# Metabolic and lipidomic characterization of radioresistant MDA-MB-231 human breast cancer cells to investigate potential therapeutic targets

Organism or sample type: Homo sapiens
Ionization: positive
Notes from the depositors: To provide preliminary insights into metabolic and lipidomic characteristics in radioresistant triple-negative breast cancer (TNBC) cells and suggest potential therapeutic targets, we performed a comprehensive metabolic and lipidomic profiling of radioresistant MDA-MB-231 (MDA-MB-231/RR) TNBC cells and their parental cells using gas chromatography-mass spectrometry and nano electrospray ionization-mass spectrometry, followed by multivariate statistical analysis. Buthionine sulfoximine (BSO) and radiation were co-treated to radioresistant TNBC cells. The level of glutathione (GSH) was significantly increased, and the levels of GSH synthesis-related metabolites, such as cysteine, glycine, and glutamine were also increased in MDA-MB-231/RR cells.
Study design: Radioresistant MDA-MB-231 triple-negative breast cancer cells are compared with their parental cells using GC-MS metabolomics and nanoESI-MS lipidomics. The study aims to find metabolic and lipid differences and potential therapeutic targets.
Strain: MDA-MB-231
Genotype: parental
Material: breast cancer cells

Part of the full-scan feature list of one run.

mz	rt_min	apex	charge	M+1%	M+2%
641.4	0.45	1.9e4	-	-	-
840.9	0.45	1.8e4	-	-	-
595.4	0.46	3.1e4	1	51	-
814.7	0.46	2.7e4	-	-	-
684.1	0.46	2.0e4	-	-	-
1058.7	0.46	1.8e4	1	76	-
986.3	0.46	2.7e4	1	43	-
810.7	0.46	2.4e4	1	64	-
611.8	0.46	2.4e4	-	-	-
832.1	0.46	2.1e4	-	-	-
794.6	0.46	2.0e4	-	-	-
794.4	0.46	1.9e4	-	-	-
1069.6	0.46	1.7e4	-	-	-
613.5	0.46	1.7e4	-	-	-
626.7	0.46	2.3e4	-	-	-
706.6	0.46	2.2e4	-	-	-
796.5	0.46	2.1e4	-	-	-
607.3	0.46	2.0e4	-	-	-
1008.6	0.46	1.8e4	-	-	-
577.4	0.46	1.8e4	-	-	-
614.5	0.46	1.7e4	-	-	-
623.9	0.46	2.2e4	-	-	-
822.8	0.46	2.0e4	-	-	-
730.5	0.46	1.9e4	-	-	-
1056.5	0.46	1.9e4	-	-	-
1037.5	0.46	1.8e4	-	-	-
775.6	0.46	1.8e4	-	-	-
721.3	0.46	2.8e4	-	-	-
747.5	0.46	2.7e4	-	-	-
824.0	0.46	2.2e4	-	-	-
804.7	0.47	3.4e4	-	-	-
578.1	0.47	2.6e4	-	-	-
593.9	0.47	2.5e4	-	-	-
785.1	0.47	2.5e4	-	-	-
1057.0	0.47	1.6e4	-	-	-
776.6	0.47	1.6e4	-	-	-
532.0	0.47	2.0e4	-	-	-
772.8	0.47	1.9e4	-	-	-
686.0	0.47	1.8e4	-	-	-
746.6	0.47	3.2e4	-	-	-
1037.1	0.47	2.2e4	-	-	-
522.9	0.47	1.9e4	-	-	-
672.1	0.47	1.8e4	-	-	-
832.5	0.47	2.5e4	-	-	-
624.7	0.47	2.3e4	-	-	-
522.5	0.47	1.9e4	-	-	-
797.0	0.47	1.8e4	-	-	-
815.2	0.47	2.3e4	-	-	-
768.7	0.47	2.2e4	1	78	-
626.0	0.47	2.2e4	-	-	-
848.4	0.47	2.1e4	-	-	-
1034.1	0.47	1.9e4	-	-	-
1054.8	0.47	1.7e4	1	96	-
822.1	0.47	1.7e4	-	-	-
610.1	0.48	3.2e4	-	-	-
810.9	0.48	1.9e4	-	-	-
622.5	0.48	1.8e4	-	-	-
1039.5	0.48	1.7e4	-	-	-
1030.3	0.48	1.6e4	-	-	-
580.9	0.48	1.9e4	-	-	-
986.4	0.48	1.8e4	-	-	-
1033.7	0.48	1.7e4	-	-	-
578.2	0.48	3.1e4	-	-	-
744.6	0.48	2.0e4	1	62	-
1007.2	0.48	1.9e4	-	-	-
647.1	0.48	1.6e4	-	-	-
718.6	0.48	3.1e4	-	-	-
508.7	0.48	2.5e4	-	-	-
1057.4	0.48	2.2e4	-	-	-
614.2	0.48	1.7e4	-	-	-
1072.6	0.48	1.6e4	-	-	-
706.6	0.49	2.4e4	-	-	-
676.2	0.49	2.0e4	-	-	-
836.1	0.49	1.8e4	-	-	-
794.3	0.49	1.7e4	-	-	-
734.7	0.49	2.7e4	-	-	-
897.0	0.49	2.3e4	-	-	-
684.1	0.49	2.3e4	-	-	-
616.1	0.49	2.0e4	-	-	-
773.5	0.49	1.9e4	-	-	-
834.7	0.49	1.9e4	-	-	-
809.2	0.49	1.8e4	-	-	-
600.6	0.49	1.7e4	-	-	-
550.9	0.49	1.6e4	-	-	-
730.7	0.49	1.7e4	-	-	-
895.6	0.49	2.9e4	-	-	-
808.6	0.49	2.6e4	-	-	-
834.2	0.49	2.3e4	-	-	-
822.5	0.49	2.2e4	-	-	-
685.2	0.49	2.2e4	-	-	-
830.8	0.49	2.1e4	-	-	-
1060.2	0.49	1.9e4	-	-	-
1038.6	0.49	1.7e4	-	-	-
809.5	0.49	2.3e4	-	-	-
774.9	0.49	2.2e4	-	-	-
565.4	0.49	1.9e4	-	-	-
580.9	0.49	1.8e4	-	-	-
628.3	0.49	1.8e4	-	-	-
685.2	0.50	2.3e4	-	-	-
613.8	0.50	2.1e4	-	-	-
